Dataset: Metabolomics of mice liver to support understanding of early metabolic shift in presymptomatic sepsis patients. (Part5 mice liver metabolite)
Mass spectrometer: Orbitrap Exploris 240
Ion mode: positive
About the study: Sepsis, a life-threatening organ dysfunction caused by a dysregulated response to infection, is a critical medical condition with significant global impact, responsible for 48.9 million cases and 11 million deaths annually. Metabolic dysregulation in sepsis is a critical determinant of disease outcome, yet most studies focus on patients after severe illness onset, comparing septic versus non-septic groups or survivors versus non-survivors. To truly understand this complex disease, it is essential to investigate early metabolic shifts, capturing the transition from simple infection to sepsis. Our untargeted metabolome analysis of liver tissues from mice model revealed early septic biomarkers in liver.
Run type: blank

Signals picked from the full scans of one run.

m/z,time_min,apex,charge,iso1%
160.013,0.31,5.6e4,-,-
450.846,0.31,2.9e4,-,-
446.852,0.32,3.7e4,-,-
416.816,0.32,3.1e4,-,-
258.901,0.34,8.2e4,-,-
253.216,0.34,2.2e4,-,-
182.009,0.34,2.1e4,-,-
431.819,0.35,4.7e5,-,-
161.010,0.35,5.9e4,-,-
401.802,0.35,3.5e4,-,-
429.824,0.36,1.2e5,-,-
448.846,0.36,3.3e4,-,-
271.909,0.36,3.3e4,-,-
116.107,0.36,2.2e4,-,-
433.818,0.39,8.5e4,-,-
256.906,0.39,2.2e4,-,-
432.820,0.40,9.3e4,-,-
430.823,0.40,7.9e4,-,-
241.216,0.42,2.6e4,-,-
102.972,0.43,2.5e4,-,-
257.917,0.45,3.8e4,-,-
420.810,0.47,2.6e4,-,-
400.800,0.48,1.9e5,-,-
399.804,0.48,3.8e4,-,-
505.830,0.51,5.1e4,-,-
463.826,0.52,5.1e4,-,-
398.805,0.52,4.7e4,-,-
267.896,0.53,2.5e4,-,-
464.825,0.57,4.6e4,-,-
478.840,0.57,3.1e4,-,-
277.881,0.60,2.2e4,-,-
418.811,0.64,1.1e5,-,-
97.040,0.64,2.4e4,-,-
154.982,0.65,4.5e4,-,-
402.799,0.65,3.1e4,-,-
118.966,0.66,1.7e5,-,-
102.972,0.66,2.5e4,-,-
172.008,0.68,2.6e4,-,-
439.785,0.68,2.4e4,-,-
172.992,0.69,1.9e5,-,-
170.997,0.70,2.3e4,-,-
104.951,0.70,2.1e4,-,-
480.836,0.71,1.1e5,-,-
460.830,0.76,7.8e4,-,-
295.891,0.76,4.9e4,-,-
445.798,0.76,3.6e4,-,-
462.825,0.77,3.1e5,-,-
119.086,0.79,2.6e4,-,-
389.808,0.81,2.5e4,-,-
470.811,0.82,6.2e4,-,-
482.835,0.86,6.5e4,-,-
204.089,0.87,2.1e4,-,-
461.830,0.88,4.7e4,-,-
484.828,0.90,1.2e5,-,-
381.800,0.90,4.7e4,-,-
152.071,0.90,3.0e4,-,-
203.223,0.91,2.9e5,1,11
463.808,0.91,7.0e4,-,-
464.722,0.91,5.1e4,-,-
330.337,0.91,3.3e4,-,-
129.139,0.91,3.1e4,-,-
139.965,0.93,3.6e4,-,-
467.801,0.95,6.1e4,-,-
479.853,0.95,3.7e4,-,-
488.822,0.96,3.8e4,-,-
160.181,0.96,2.6e4,-,-
483.817,0.96,2.1e4,-,-
93.980,0.97,2.2e4,-,-
136.076,0.98,2.2e4,-,-
248.900,1.01,4.3e5,-,-
148.976,1.01,3.6e5,-,-
130.965,1.01,3.2e5,-,-
116.986,1.01,1.6e5,-,-
232.928,1.01,1.5e5,-,-
230.890,1.01,1.3e5,-,-
266.911,1.01,9.6e4,-,-
134.996,1.01,6.3e4,-,-
446.852,1.01,5.3e4,-,-
247.916,1.01,4.6e4,-,-
394.831,1.01,4.4e4,-,-
120.981,1.01,3.6e4,-,-
347.817,1.01,3.5e4,-,-
88.953,1.01,3.4e4,-,-
250.901,1.01,3.3e4,-,-
293.899,1.01,2.9e4,-,-
265.903,1.01,2.8e4,-,-
447.836,1.01,2.4e4,-,-
384.828,1.01,2.4e4,-,-
102.970,1.02,2.4e5,-,-
137.970,1.02,8.5e4,-,-
166.987,1.02,5.1e4,-,-
376.820,1.02,4.1e4,-,-
120.957,1.02,3.7e4,-,-
265.927,1.02,3.0e4,-,-
189.073,1.08,3.4e4,-,-
314.850,1.08,3.3e4,-,-
115.037,1.08,2.4e4,-,-
176.000,1.11,2.6e4,-,-
135.969,1.12,4.7e5,-,-
271.871,1.12,5.8e4,-,-
